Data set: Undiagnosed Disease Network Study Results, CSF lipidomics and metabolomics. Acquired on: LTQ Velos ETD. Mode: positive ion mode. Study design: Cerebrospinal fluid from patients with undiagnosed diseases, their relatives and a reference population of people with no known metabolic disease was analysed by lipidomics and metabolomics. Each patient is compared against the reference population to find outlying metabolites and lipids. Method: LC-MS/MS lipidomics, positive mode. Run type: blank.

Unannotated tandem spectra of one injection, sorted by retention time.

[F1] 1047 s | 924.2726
mz 355.0709 abund 100, mz 341.0186 abund 46, mz 281.0521 abund 35, mz 285.0105 abund 33, mz 359.0300 abund 31, mz 266.9996 abund 18, mz 299.0621 abund 17, mz 149.0451 abund 15, mz 429.0899 abund 13, mz 223.0643 abund 12, mz 225.0443 abund 10, mz 221.0870 abund 6, mz 415.0399 abund 5, mz 147.0654 abund 4, mz 207.0353 abund 3

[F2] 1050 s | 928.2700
mz 893.1100 abund 100, mz 431.0554 abund 21, mz 357.1334 abund 10, mz 432.0632 abund 8, mz 355.1071 abund 8, mz 430.1643 abund 8, mz 433.1823 abund 8, mz 891.8918 abund 8, mz 429.0850 abund 7, mz 373.1602 abund 7, mz 356.0274 abund 6, mz 447.1524 abund 5, mz 371.1709 abund 4, mz 372.1067 abund 4, mz 359.0112 abund 4, mz 521.1876 abund 3, mz 448.1876 abund 3, mz 579.3348 abund 3, mz 358.0829 abund 3

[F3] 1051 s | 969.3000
mz 909.3197 abund 100, mz 951.0215 abund 88, mz 906.2615 abund 84, mz 925.1171 abund 65, mz 885.2309 abund 63, mz 679.7420 abund 54, mz 539.0557 abund 40, mz 857.1567 abund 39, mz 696.5981 abund 35, mz 910.9797 abund 34, mz 883.2179 abund 33, mz 656.5182 abund 32, mz 519.8561 abund 32, mz 911.6382 abund 32, mz 938.4556 abund 31, mz 687.4250 abund 30, mz 946.6146 abund 29, mz 884.1538 abund 29, mz 893.3729 abund 28, mz 604.2928 abund 28, mz 825.4821 abund 28, mz 335.1305 abund 28

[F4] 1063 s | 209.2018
mz 191.0455 abund 100, mz 149.0374 abund 65, mz 166.9857 abund 43, mz 182.1852 abund 43, mz 139.0398 abund 20, mz 153.1433 abund 8, mz 163.1595 abund 8, mz 192.1676 abund 8, mz 124.0757 abund 6, mz 123.1370 abund 4, mz 151.1048 abund 4, mz 165.1448 abund 3, mz 173.2076 abund 3, mz 121.1592 abund 3

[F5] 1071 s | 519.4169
mz 501.3175 abund 100, mz 461.2208 abund 53, mz 459.0659 abund 47, mz 502.2896 abund 28, mz 460.1262 abund 26, mz 483.1605 abund 24, mz 435.0069 abund 21, mz 475.3161 abund 19, mz 473.4324 abund 16, mz 445.1306 abund 16, mz 311.2230 abund 16, mz 333.2353 abund 15, mz 387.1764 abund 13, mz 403.0258 abund 13, mz 457.3588 abund 13, mz 425.2271 abund 11, mz 389.1854 abund 11, mz 434.0986 abund 11, mz 484.3130 abund 11, mz 513.7684 abund 9, mz 373.2159 abund 9, mz 510.7294 abund 8

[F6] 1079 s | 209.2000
mz 191.0348 abund 100, mz 149.1238 abund 70, mz 166.9344 abund 54, mz 139.1613 abund 26, mz 100.1115 abund 11, mz 163.1524 abund 8, mz 153.1700 abund 8, mz 151.0896 abund 6, mz 173.1505 abund 5, mz 168.0675 abund 4, mz 109.1504 abund 4

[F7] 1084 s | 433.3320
mz 275.0723 abund 100, mz 289.0926 abund 79, mz 127.0919 abund 65, mz 85.1144 abund 34, mz 293.1706 abund 20, mz 307.1974 abund 19, mz 148.9940 abund 17, mz 416.2789 abund 16, mz 415.3314 abund 12, mz 373.0432 abund 6, mz 375.0768 abund 6, mz 321.0225 abund 6, mz 323.0387 abund 5, mz 389.1789 abund 4, mz 345.0405 abund 3

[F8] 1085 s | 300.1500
mz 300.1542 abund 100, mz 283.2487 abund 15, mz 282.2779 abund 6, mz 241.1073 abund 3, mz 254.2804 abund 2, mz 224.8073 abund 1, mz 240.2024 abund 1, mz 167.9147 abund 1, mz 214.9939 abund 1, mz 239.1307 abund 1, mz 246.2429 abund 1, mz 243.2599 abund 1, mz 258.9652 abund 1, mz 257.0083 abund 1, mz 218.0862 abund 1, mz 179.2006 abund 1, mz 258.3201 abund 1, mz 229.2252 abund 1, mz 242.0612 abund 1, mz 264.2476 abund 1, mz 281.3481 abund 1

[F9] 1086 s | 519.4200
mz 501.3532 abund 100, mz 459.2636 abund 34, mz 502.2987 abund 33, mz 461.2405 abund 28, mz 433.8959 abund 26, mz 434.9888 abund 22, mz 387.0722 abund 21, mz 513.2749 abund 19, mz 483.1609 abund 19, mz 460.3025 abund 17, mz 477.1838 abund 16, mz 475.9429 abund 16, mz 478.2577 abund 16, mz 311.2794 abund 15, mz 399.1124 abund 14, mz 389.2834 abund 14, mz 475.2044 abund 13, mz 458.5151 abund 12, mz 445.1794 abund 11, mz 361.3006 abund 11, mz 431.3013 abund 10, mz 343.2656 abund 10

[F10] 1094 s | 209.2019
mz 191.0681 abund 100, mz 166.9951 abund 55, mz 149.0097 abund 55, mz 182.2331 abund 46, mz 139.1204 abund 22, mz 152.1787 abund 17, mz 153.1888 abund 10, mz 151.1767 abund 10, mz 163.1198 abund 8, mz 192.1934 abund 7, mz 113.0317 abund 7, mz 121.1641 abund 4

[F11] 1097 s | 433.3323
mz 275.1083 abund 100, mz 289.0858 abund 92, mz 141.1126 abund 81, mz 127.0860 abund 65, mz 85.0970 abund 43, mz 416.2188 abund 25, mz 293.2147 abund 24, mz 307.1346 abund 24, mz 148.9857 abund 21, mz 415.2501 abund 18, mz 321.0140 abund 7, mz 375.2020 abund 6, mz 373.1759 abund 6, mz 322.9330 abund 5

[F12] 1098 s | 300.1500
mz 283.1103 abund 100, mz 282.0900 abund 68, mz 242.0753 abund 13, mz 241.1323 abund 9, mz 257.1194 abund 9, mz 211.0766 abund 7, mz 256.1044 abund 7, mz 226.2794 abund 6, mz 265.1819 abund 6, mz 240.1848 abund 6, mz 242.9894 abund 4, mz 200.0281 abund 4

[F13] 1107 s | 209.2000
mz 191.0138 abund 100, mz 149.0228 abund 71, mz 182.1943 abund 39, mz 167.0468 abund 36, mz 139.0912 abund 33, mz 152.1593 abund 15, mz 163.1281 abund 6, mz 153.0858 abund 6, mz 166.1789 abund 5, mz 135.1005 abund 5, mz 122.8668 abund 5, mz 177.1941 abund 4

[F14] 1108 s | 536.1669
mz 281.0525 abund 100, mz 299.0630 abund 56, mz 415.0387 abund 50, mz 149.0456 abund 41, mz 341.0193 abund 15, mz 147.0664 abund 15, mz 344.9780 abund 14, mz 221.0854 abund 13, mz 326.9674 abund 12, mz 223.0648 abund 10, mz 359.0303 abund 9, mz 167.0562 abund 4, mz 239.0961 abund 3, mz 225.0440 abund 3, mz 503.1099 abund 3

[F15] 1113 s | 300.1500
mz 283.1125 abund 100, mz 282.1227 abund 60, mz 168.1127 abund 11, mz 213.1763 abund 7, mz 257.1755 abund 5, mz 236.2858 abund 5, mz 259.0029 abund 5, mz 254.2110 abund 5, mz 264.2169 abund 5, mz 193.2409 abund 5, mz 124.1168 abund 4

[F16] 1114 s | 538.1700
mz 283.0494 abund 100, mz 417.0360 abund 83, mz 281.0522 abund 81, mz 149.0454 abund 67, mz 301.0601 abund 61, mz 299.0624 abund 48, mz 282.0526 abund 39, mz 300.0633 abund 25, mz 147.0662 abund 25, mz 343.0164 abund 20, mz 346.9751 abund 17, mz 221.0851 abund 17, mz 328.9641 abund 16, mz 151.0421 abund 16, mz 416.0383 abund 13, mz 415.0385 abund 12, mz 361.0272 abund 12, mz 223.0665 abund 11, mz 150.0440 abund 9, mz 344.9786 abund 7, mz 341.0195 abund 7, mz 326.9664 abund 6

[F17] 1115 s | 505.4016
mz 149.0455 abund 100, mz 283.0498 abund 65, mz 417.0345 abund 51, mz 281.0527 abund 49, mz 328.9645 abund 37, mz 346.9756 abund 36, mz 301.0605 abund 36, mz 147.0662 abund 31, mz 151.0421 abund 30, mz 221.0851 abund 28, mz 343.0175 abund 26, mz 299.0629 abund 25, mz 282.0522 abund 18, mz 300.0621 abund 14, mz 344.9774 abund 13, mz 150.0448 abund 12, mz 223.0835 abund 11, mz 415.0349 abund 10, mz 345.9797 abund 10, mz 167.0556 abund 9, mz 341.0132 abund 9, mz 133.0857 abund 8

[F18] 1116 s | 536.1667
mz 281.0522 abund 100, mz 299.0627 abund 58, mz 415.0382 abund 48, mz 149.0454 abund 44, mz 147.0662 abund 16, mz 341.0191 abund 15, mz 344.9776 abund 15, mz 221.0851 abund 14, mz 326.9669 abund 13, mz 223.0645 abund 9, mz 359.0299 abund 9, mz 167.0559 abund 4, mz 239.0960 abund 3, mz 225.0436 abund 3

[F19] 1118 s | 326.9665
mz 309.1156 abund 100, mz 133.0921 abund 47, mz 267.0153 abund 41, mz 251.0598 abund 37, mz 177.1434 abund 36, mz 239.2378 abund 36, mz 283.1548 abund 26, mz 308.1938 abund 22, mz 123.0737 abund 20, mz 253.1805 abund 18, mz 221.1748 abund 15, mz 281.2475 abund 15, mz 195.0879 abund 15, mz 269.0952 abund 15, mz 211.0914 abund 14, mz 265.1973 abund 12, mz 285.1170 abund 11, mz 137.0139 abund 10, mz 310.1321 abund 10, mz 268.1814 abund 9, mz 205.1925 abund 9, mz 225.1472 abund 9

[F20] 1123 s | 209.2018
mz 191.0217 abund 100, mz 149.0468 abund 70, mz 182.1990 abund 53, mz 167.1348 abund 42, mz 139.1122 abund 26, mz 152.1387 abund 19, mz 192.2478 abund 15, mz 124.0904 abund 10, mz 151.1324 abund 6, mz 181.0959 abund 5, mz 163.1487 abund 4, mz 113.0883 abund 4

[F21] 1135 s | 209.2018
mz 191.1123 abund 100, mz 149.0342 abund 78, mz 166.9984 abund 58, mz 139.1235 abund 35, mz 152.1523 abund 18, mz 151.1179 abund 9, mz 163.1582 abund 8, mz 181.1812 abund 6, mz 167.9584 abund 4, mz 135.0547 abund 3

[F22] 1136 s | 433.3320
mz 149.0238 abund 100, mz 98.9843 abund 54, mz 345.0175 abund 18, mz 363.0259 abund 14, mz 343.0173 abund 13, mz 208.9543 abund 10, mz 210.9507 abund 9, mz 361.0266 abund 8, mz 344.0163 abund 6, mz 133.0878 abund 6, mz 106.0288 abund 5, mz 123.9872 abund 5, mz 132.9877 abund 4, mz 203.2287 abund 4, mz 180.8910 abund 4

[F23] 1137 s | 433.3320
mz 289.0775 abund 100, mz 275.0743 abund 94, mz 141.0862 abund 85, mz 127.0906 abund 76, mz 85.0636 abund 44, mz 148.9527 abund 27, mz 293.0749 abund 26, mz 416.2628 abund 23, mz 99.0585 abund 23, mz 307.1385 abund 22, mz 345.0769 abund 22, mz 415.2114 abund 17, mz 373.1331 abund 8, mz 321.0594 abund 7, mz 287.9888 abund 6, mz 375.0566 abund 6, mz 343.1654 abund 6, mz 322.9736 abund 5, mz 348.0633 abund 4, mz 344.0985 abund 4, mz 389.2763 abund 3

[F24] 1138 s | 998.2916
mz 355.0709 abund 100, mz 341.0186 abund 57, mz 281.0521 abund 45, mz 285.0105 abund 39, mz 359.0298 abund 35, mz 266.9997 abund 25, mz 299.0625 abund 25, mz 149.0454 abund 17, mz 223.0646 abund 12, mz 225.0436 abund 12, mz 429.0890 abund 12, mz 415.0370 abund 8, mz 221.0848 abund 8, mz 147.0659 abund 6, mz 207.0329 abund 5, mz 326.9698 abund 3, mz 371.1028 abund 3

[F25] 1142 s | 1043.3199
mz 1025.8013 abund 100, mz 1024.7222 abund 89, mz 958.3809 abund 76, mz 1027.1782 abund 71, mz 593.5756 abund 45, mz 983.2899 abund 42, mz 1023.3951 abund 42, mz 397.4880 abund 37, mz 885.6082 abund 36, mz 981.2258 abund 33, mz 954.1016 abund 32, mz 883.1808 abund 30, mz 984.1629 abund 30, mz 1014.6020 abund 27, mz 669.4672 abund 26, mz 745.2993 abund 24, mz 865.8499 abund 24, mz 754.6897 abund 22, mz 941.1917 abund 21, mz 989.3541 abund 21, mz 872.7632 abund 20, mz 371.3619 abund 20

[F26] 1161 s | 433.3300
mz 289.0664 abund 100, mz 275.0798 abund 97, mz 141.1163 abund 78, mz 127.0401 abund 66, mz 85.0836 abund 49, mz 293.2535 abund 26, mz 307.1670 abund 24, mz 416.2368 abund 22, mz 415.2689 abund 22, mz 149.0143 abund 20, mz 99.0857 abund 19, mz 320.8804 abund 12, mz 373.0140 abund 11, mz 375.0024 abund 7, mz 322.8260 abund 7, mz 345.2226 abund 3

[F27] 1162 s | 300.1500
mz 283.1789 abund 100, mz 282.1036 abund 41, mz 168.1373 abund 12, mz 242.2702 abund 12, mz 240.1522 abund 11, mz 241.1677 abund 10, mz 254.1390 abund 9, mz 272.2250 abund 7, mz 214.0674 abund 6, mz 228.0227 abund 5, mz 239.0977 abund 5, mz 183.2202 abund 5, mz 258.7432 abund 5, mz 238.1688 abund 5, mz 82.9581 abund 4, mz 179.0204 abund 4

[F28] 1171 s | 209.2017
mz 191.0325 abund 100, mz 149.0494 abund 61, mz 182.1469 abund 51, mz 167.1322 abund 35, mz 139.1685 abund 29, mz 153.0794 abund 16, mz 152.1402 abund 15, mz 100.1128 abund 10, mz 192.1200 abund 7, mz 166.2039 abund 6, mz 151.1269 abund 6, mz 163.1293 abund 5, mz 121.1175 abund 5, mz 124.1492 abund 5, mz 113.0912 abund 4, mz 135.1585 abund 3, mz 123.0683 abund 3

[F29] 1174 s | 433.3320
mz 275.0662 abund 100, mz 289.0958 abund 96, mz 141.1114 abund 81, mz 127.1041 abund 67, mz 307.2209 abund 29, mz 293.2337 abund 26, mz 149.0728 abund 26, mz 415.2246 abund 20, mz 416.2198 abund 19, mz 321.0080 abund 10, mz 373.2243 abund 7, mz 322.9760 abund 6, mz 397.3893 abund 5, mz 389.2712 abund 5, mz 375.1499 abund 5, mz 391.2874 abund 4

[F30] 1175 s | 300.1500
mz 300.1485 abund 100, mz 283.1012 abund 13, mz 282.1532 abund 7, mz 240.0216 abund 3, mz 241.0525 abund 1, mz 212.1782 abund 1, mz 268.1536 abund 1, mz 255.2683 abund 1, mz 242.1326 abund 1, mz 264.1760 abund 1, mz 205.1140 abund 1, mz 291.7754 abund 1, mz 167.9374 abund 1

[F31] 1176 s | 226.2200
mz 100.1341 abund 100, mz 86.1104 abund 89, mz 167.1247 abund 85, mz 166.0957 abund 70, mz 208.1252 abund 60, mz 168.1021 abund 18, mz 209.0675 abund 18, mz 150.1820 abund 17, mz 169.1593 abund 15, mz 184.0830 abund 15, mz 180.1030 abund 9, mz 122.1401 abund 7, mz 198.1867 abund 6, mz 155.1893 abund 5, mz 115.8979 abund 5, mz 184.9848 abund 5, mz 156.1752 abund 5, mz 127.1535 abund 5, mz 154.1342 abund 5, mz 126.0908 abund 4, mz 128.1672 abund 4, mz 162.9544 abund 4

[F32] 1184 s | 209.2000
mz 191.0637 abund 100, mz 149.0401 abund 67, mz 167.0721 abund 49, mz 139.1508 abund 31, mz 100.1348 abund 12, mz 153.1524 abund 11, mz 192.1085 abund 10, mz 181.1791 abund 8, mz 151.0775 abund 8, mz 113.0793 abund 7, mz 163.1958 abund 6, mz 135.0162 abund 5, mz 168.0425 abund 3

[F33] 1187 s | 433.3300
mz 289.0683 abund 100, mz 275.1110 abund 95, mz 141.0978 abund 80, mz 127.1038 abund 67, mz 416.3260 abund 25, mz 293.1555 abund 24, mz 149.0194 abund 24, mz 307.2162 abund 23, mz 415.3005 abund 16, mz 373.1222 abund 10, mz 320.9086 abund 10, mz 375.1736 abund 8, mz 323.0259 abund 5, mz 348.0622 abund 4, mz 424.8226 abund 3, mz 345.3770 abund 3

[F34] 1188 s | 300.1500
mz 300.1490 abund 100, mz 283.0481 abund 12, mz 282.0268 abund 5, mz 241.0430 abund 2, mz 254.1261 abund 2, mz 242.1501 abund 1, mz 240.0621 abund 1, mz 237.1867 abund 1, mz 212.1312 abund 1, mz 264.1872 abund 1, mz 137.0509 abund 1, mz 258.9995 abund 1, mz 124.1352 abund 1, mz 200.2404 abund 1, mz 268.1839 abund 1, mz 256.3050 abund 1

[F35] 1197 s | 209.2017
mz 191.0498 abund 100, mz 149.0521 abund 61, mz 182.1994 abund 55, mz 167.0387 abund 54, mz 139.1065 abund 34, mz 152.1913 abund 20, mz 100.1374 abund 16, mz 192.2030 abund 14, mz 153.1967 abund 14, mz 150.9947 abund 6, mz 121.1648 abund 6, mz 163.1575 abund 5, mz 181.1170 abund 5, mz 135.0828 abund 5, mz 138.1405 abund 4, mz 177.2278 abund 3

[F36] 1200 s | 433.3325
mz 275.0366 abund 100, mz 289.0930 abund 82, mz 141.0887 abund 67, mz 127.0532 abund 62, mz 85.0612 abund 39, mz 415.3516 abund 21, mz 148.9543 abund 20, mz 293.1392 abund 20, mz 307.0988 abund 19, mz 416.1942 abund 15, mz 99.1348 abund 15, mz 320.8927 abund 7, mz 373.0720 abund 7, mz 322.9016 abund 6, mz 374.9978 abund 6, mz 345.1021 abund 4, mz 397.0309 abund 3

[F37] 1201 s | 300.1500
mz 283.1423 abund 100, mz 282.0556 abund 38, mz 241.0532 abund 15, mz 254.2361 abund 14, mz 243.0499 abund 13, mz 240.2065 abund 13, mz 263.7801 abund 9, mz 244.9759 abund 8, mz 155.1181 abund 8, mz 239.1427 abund 7, mz 215.1138 abund 6, mz 258.1550 abund 6, mz 198.1779 abund 5, mz 242.0829 abund 4, mz 238.0996 abund 4, mz 218.2325 abund 4

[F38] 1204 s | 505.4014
mz 497.0067 abund 100, mz 447.1609 abund 16, mz 487.4991 abund 15, mz 445.2654 abund 12, mz 488.3809 abund 12, mz 421.0739 abund 12, mz 469.4291 abund 6, mz 431.1711 abund 6, mz 391.1227 abund 4, mz 451.6828 abund 4, mz 387.2791 abund 4, mz 420.0203 abund 3, mz 448.1376 abund 3, mz 137.0961 abund 3, mz 477.3709 abund 3, mz 423.9984 abund 3, mz 433.4534 abund 3

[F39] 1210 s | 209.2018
mz 191.0679 abund 100, mz 149.0550 abund 76, mz 182.1985 abund 76, mz 209.2024 abund 53, mz 167.0341 abund 48, mz 139.1128 abund 37, mz 152.1534 abund 17, mz 192.1947 abund 17, mz 151.1592 abund 11, mz 153.1710 abund 11, mz 181.2260 abund 7, mz 168.0056 abund 4, mz 173.1832 abund 4, mz 121.0792 abund 3

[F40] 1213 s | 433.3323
mz 275.0790 abund 100, mz 289.1484 abund 83, mz 141.1331 abund 80, mz 127.0891 abund 66, mz 293.1568 abund 28, mz 416.2349 abund 23, mz 149.0099 abund 23, mz 307.1483 abund 21, mz 415.2434 abund 21, mz 99.1238 abund 19, mz 320.9453 abund 13, mz 323.0064 abund 9, mz 373.1887 abund 8, mz 375.0817 abund 8, mz 345.1794 abund 6, mz 424.3163 abund 6, mz 398.1478 abund 3, mz 388.9658 abund 3

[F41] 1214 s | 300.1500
mz 300.1456 abund 100, mz 283.1137 abund 14, mz 282.1439 abund 4, mz 241.0703 abund 3, mz 240.1348 abund 2, mz 255.2338 abund 2, mz 245.2133 abund 1, mz 265.1447 abund 1, mz 256.0780 abund 1, mz 215.0343 abund 1, mz 243.2872 abund 1, mz 263.8090 abund 1, mz 170.1393 abund 1, mz 156.1185 abund 1, mz 199.9839 abund 1

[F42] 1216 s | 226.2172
mz 141.1465 abund 100, mz 86.1220 abund 98, mz 167.1362 abund 89, mz 166.1470 abund 83, mz 208.0863 abund 72, mz 123.0207 abund 29, mz 209.2178 abund 25, mz 150.1919 abund 19, mz 169.1429 abund 13, mz 194.2029 abund 7, mz 126.1173 abund 5, mz 110.0761 abund 4, mz 185.1655 abund 4, mz 69.0935 abund 4, mz 112.0737 abund 4, mz 169.9056 abund 3, mz 136.1145 abund 3, mz 97.1043 abund 3

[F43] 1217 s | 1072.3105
mz 1038.3224 abund 100, mz 504.1248 abund 40, mz 356.0217 abund 27, mz 1037.6993 abund 21, mz 577.1833 abund 13, mz 581.1741 abund 12, mz 264.9190 abund 10, mz 429.0981 abund 9, mz 800.1865 abund 8, mz 266.9495 abund 8, mz 668.2665 abund 8, mz 354.8184 abund 8, mz 578.3130 abund 8, mz 280.9802 abund 5, mz 503.3393 abund 4, mz 269.9461 abund 4, mz 742.2570 abund 3, mz 1055.8452 abund 3

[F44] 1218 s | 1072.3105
mz 1037.3170 abund 100, mz 355.0724 abund 93, mz 1036.5562 abund 71, mz 341.2013 abund 50, mz 371.1273 abund 27, mz 576.9069 abund 21, mz 751.4349 abund 20, mz 915.6213 abund 18, mz 575.8051 abund 18, mz 339.2145 abund 17, mz 503.1147 abund 14, mz 940.2601 abund 13, mz 444.9021 abund 11, mz 723.2227 abund 11, mz 281.0569 abund 10, mz 788.6670 abund 10, mz 1035.0137 abund 10, mz 996.5986 abund 10, mz 1054.3721 abund 9, mz 1014.2450 abund 8, mz 667.4412 abund 8, mz 429.3128 abund 7

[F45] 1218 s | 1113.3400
mz 1031.1348 abund 100, mz 605.3585 abund 72, mz 1054.5115 abund 70, mz 956.9404 abund 65, mz 775.7649 abund 51, mz 1028.1993 abund 50, mz 1095.4790 abund 44, mz 903.4589 abund 41, mz 873.5609 abund 34, mz 697.2243 abund 33, mz 1039.3671 abund 28, mz 983.6016 abund 27

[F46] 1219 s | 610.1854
mz 355.0712 abund 100, mz 221.0852 abund 33, mz 281.0524 abund 21, mz 285.0109 abund 20, mz 400.9860 abund 16, mz 149.0455 abund 14, mz 267.0000 abund 13, mz 299.0628 abund 12, mz 415.0384 abund 11, mz 239.0959 abund 8, mz 147.0662 abund 5, mz 418.9966 abund 4, mz 344.9780 abund 3

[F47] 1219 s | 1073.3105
mz 1040.2778 abund 100, mz 430.2162 abund 92, mz 1039.4652 abund 52, mz 504.2319 abund 33, mz 925.4637 abund 30, mz 540.1595 abund 24, mz 1017.2734 abund 23, mz 446.3336 abund 23, mz 428.9419 abund 21, mz 1042.7659 abund 19, mz 1024.3258 abund 17, mz 357.2794 abund 17, mz 1053.2240 abund 16, mz 430.9978 abund 14, mz 371.4116 abund 12, mz 268.9442 abund 11, mz 300.2438 abund 10, mz 506.3282 abund 7, mz 355.9985 abund 5

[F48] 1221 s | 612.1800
mz 357.0689 abund 100, mz 355.0712 abund 65, mz 356.0718 abund 39, mz 221.0852 abund 37, mz 149.0453 abund 21, mz 402.9841 abund 21, mz 285.0108 abund 19, mz 281.0521 abund 18, mz 223.0816 abund 16, mz 283.0493 abund 16, mz 287.0078 abund 14, mz 267.0000 abund 12, mz 417.0361 abund 12, mz 268.9968 abund 10, mz 301.0601 abund 10, mz 299.0629 abund 10, mz 222.0857 abund 10, mz 239.0959 abund 10, mz 282.0520 abund 8, mz 286.0111 abund 7, mz 147.0663 abund 7, mz 400.9859 abund 7

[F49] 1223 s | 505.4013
mz 496.8344 abund 100, mz 487.3531 abund 59, mz 497.4915 abund 41, mz 488.3370 abund 38, mz 447.2589 abund 21, mz 281.0661 abund 21, mz 420.9997 abund 20, mz 444.7469 abund 20, mz 283.0795 abund 19, mz 416.9859 abund 18, mz 299.1454 abund 14, mz 282.1219 abund 12, mz 445.4458 abund 10, mz 442.0117 abund 9, mz 414.9892 abund 9, mz 419.8612 abund 8, mz 489.1653 abund 8, mz 461.2527 abund 8, mz 469.2675 abund 7, mz 343.0753 abund 7, mz 470.2459 abund 6, mz 463.1713 abund 5

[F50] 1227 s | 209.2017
mz 191.1482 abund 100, mz 149.0300 abund 70, mz 166.9592 abund 58, mz 139.0845 abund 36, mz 152.1760 abund 19, mz 153.0943 abund 11, mz 124.1550 abund 10, mz 151.1214 abund 8, mz 181.1708 abund 6, mz 163.1836 abund 6, mz 135.0808 abund 5, mz 190.0746 abund 4, mz 168.0462 abund 4, mz 121.1452 abund 4, mz 113.1179 abund 3, mz 122.9919 abund 3, mz 165.1612 abund 3

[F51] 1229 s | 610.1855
mz 355.0710 abund 100, mz 221.0851 abund 32, mz 281.0521 abund 22, mz 285.0107 abund 21, mz 400.9858 abund 16, mz 149.0454 abund 15, mz 266.9998 abund 13, mz 299.0627 abund 12, mz 415.0384 abund 11, mz 239.0958 abund 8, mz 147.0661 abund 5, mz 418.9968 abund 4, mz 344.9776 abund 3, mz 326.9669 abund 3

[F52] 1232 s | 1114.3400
mz 1096.2946 abund 100, mz 1032.0621 abund 61, mz 1075.8793 abund 58, mz 698.1652 abund 47, mz 971.6755 abund 44, mz 1028.8944 abund 41, mz 1053.7521 abund 38, mz 1052.0535 abund 38, mz 1054.3721 abund 37, mz 1029.5645 abund 36, mz 972.8188 abund 34, mz 651.4645 abund 32, mz 1032.9978 abund 32, mz 1051.0411 abund 31, mz 604.8675 abund 29, mz 765.4358 abund 29, mz 1070.8281 abund 28, mz 1069.7024 abund 26, mz 1030.3774 abund 24, mz 859.2178 abund 23, mz 927.1434 abund 22, mz 1017.1806 abund 21

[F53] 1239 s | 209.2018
mz 191.0518 abund 100, mz 149.0167 abund 67, mz 182.2086 abund 57, mz 167.0529 abund 41, mz 139.0913 abund 31, mz 152.1233 abund 18, mz 153.0862 abund 11, mz 100.1169 abund 9, mz 192.2121 abund 9, mz 151.0446 abund 7, mz 166.1727 abund 6, mz 135.1282 abund 6, mz 121.1386 abund 3, mz 168.0234 abund 3

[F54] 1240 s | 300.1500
mz 283.0799 abund 100, mz 282.1474 abund 71, mz 240.2096 abund 14, mz 241.0314 abund 14, mz 254.0997 abund 9, mz 168.1504 abund 8, mz 258.1763 abund 8, mz 259.0863 abund 5, mz 283.6967 abund 5, mz 211.8589 abund 5, mz 236.8264 abund 4

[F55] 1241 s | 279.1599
mz 149.0238 abund 100, mz 279.1579 abund 4

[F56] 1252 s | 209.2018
mz 191.0132 abund 100, mz 149.0511 abund 72, mz 167.1478 abund 49, mz 139.1254 abund 33, mz 152.1517 abund 22, mz 100.1136 abund 18, mz 192.2265 abund 14, mz 153.1707 abund 12, mz 124.0812 abund 10, mz 135.0425 abund 7, mz 181.0947 abund 3, mz 151.1763 abund 3

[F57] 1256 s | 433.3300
mz 289.0762 abund 100, mz 275.0811 abund 96, mz 141.1191 abund 82, mz 127.0831 abund 73, mz 85.1161 abund 42, mz 293.2298 abund 29, mz 416.2380 abund 27, mz 415.2491 abund 24, mz 148.9859 abund 21, mz 307.1869 abund 20, mz 321.0276 abund 7, mz 322.9728 abund 7, mz 345.2707 abund 6, mz 373.0721 abund 6, mz 397.0585 abund 6, mz 375.2504 abund 6, mz 389.1558 abund 3, mz 318.9396 abund 3

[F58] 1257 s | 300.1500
mz 300.1507 abund 100, mz 283.1897 abund 12, mz 282.2664 abund 7, mz 240.1417 abund 2, mz 245.1784 abund 2, mz 241.1913 abund 1, mz 272.1395 abund 1, mz 243.0576 abund 1, mz 259.1147 abund 1, mz 272.9707 abund 1, mz 209.8905 abund 1, mz 71.0896 abund 1

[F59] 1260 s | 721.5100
mz 663.4299 abund 100, mz 661.3534 abund 75, mz 636.7548 abund 73, mz 702.9860 abund 71, mz 704.6616 abund 64, mz 365.3031 abund 48, mz 591.5937 abund 38, mz 251.0716 abund 31, mz 252.1932 abund 30, mz 388.3630 abund 29, mz 658.6835 abund 27, mz 373.2237 abund 26, mz 606.0226 abund 25, mz 605.3262 abund 25, mz 491.4614 abund 22, mz 647.5336 abund 21, mz 493.3604 abund 21, mz 601.1932 abund 20, mz 359.1443 abund 20, mz 267.1019 abund 20, mz 629.4547 abund 20, mz 450.8218 abund 20

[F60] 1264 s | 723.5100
mz 705.5566 abund 100, mz 706.5076 abund 75, mz 664.4823 abund 75, mz 663.4129 abund 67, mz 704.8932 abund 16, mz 638.1271 abund 12, mz 665.5378 abund 9, mz 309.2641 abund 7, mz 714.3170 abund 7, mz 608.3158 abund 6, mz 687.3683 abund 5, mz 715.3354 abund 5, mz 639.1346 abund 4, mz 617.4172 abund 4, mz 283.2833 abund 4, mz 580.3748 abund 4, mz 523.2963 abund 3, mz 469.2841 abund 3, mz 451.2399 abund 3, mz 579.3060 abund 3, mz 651.3526 abund 3

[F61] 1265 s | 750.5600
mz 732.6055 abund 100, mz 733.6498 abund 92, mz 665.4133 abund 77, mz 692.4384 abund 75, mz 663.5336 abund 57, mz 687.3747 abund 49, mz 666.2640 abund 48, mz 690.5557 abund 47, mz 693.2919 abund 43, mz 715.7501 abund 40, mz 707.3299 abund 40, mz 731.6929 abund 40, mz 691.5316 abund 39, mz 714.3565 abund 32, mz 601.1310 abund 28, mz 662.6567 abund 19, mz 508.4742 abund 16, mz 652.6716 abund 16, mz 574.5499 abund 15, mz 716.5748 abund 15, mz 618.5487 abund 15, mz 632.6255 abund 15

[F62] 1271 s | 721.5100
mz 703.4744 abund 100, mz 661.2421 abund 64, mz 636.1807 abund 56, mz 663.0477 abund 41, mz 591.2981 abund 40, mz 662.0843 abund 37, mz 619.4288 abund 35, mz 702.6586 abund 34, mz 704.5089 abund 30, mz 637.2932 abund 20, mz 604.9703 abund 18, mz 675.1144 abund 17, mz 647.3468 abund 15, mz 283.1673 abund 15, mz 589.4316 abund 14, mz 555.1957 abund 13, mz 593.4033 abund 13, mz 577.5066 abund 13, mz 607.3069 abund 13, mz 712.9275 abund 12, mz 479.2781 abund 12, mz 421.3359 abund 12

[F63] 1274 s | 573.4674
mz 554.3549 abund 100, mz 555.3531 abund 71, mz 181.0845 abund 61, mz 270.2430 abund 59, mz 350.3097 abund 54, mz 345.1858 abund 51, mz 221.1158 abund 44, mz 195.0959 abund 42, mz 504.5658 abund 36, mz 114.8744 abund 33
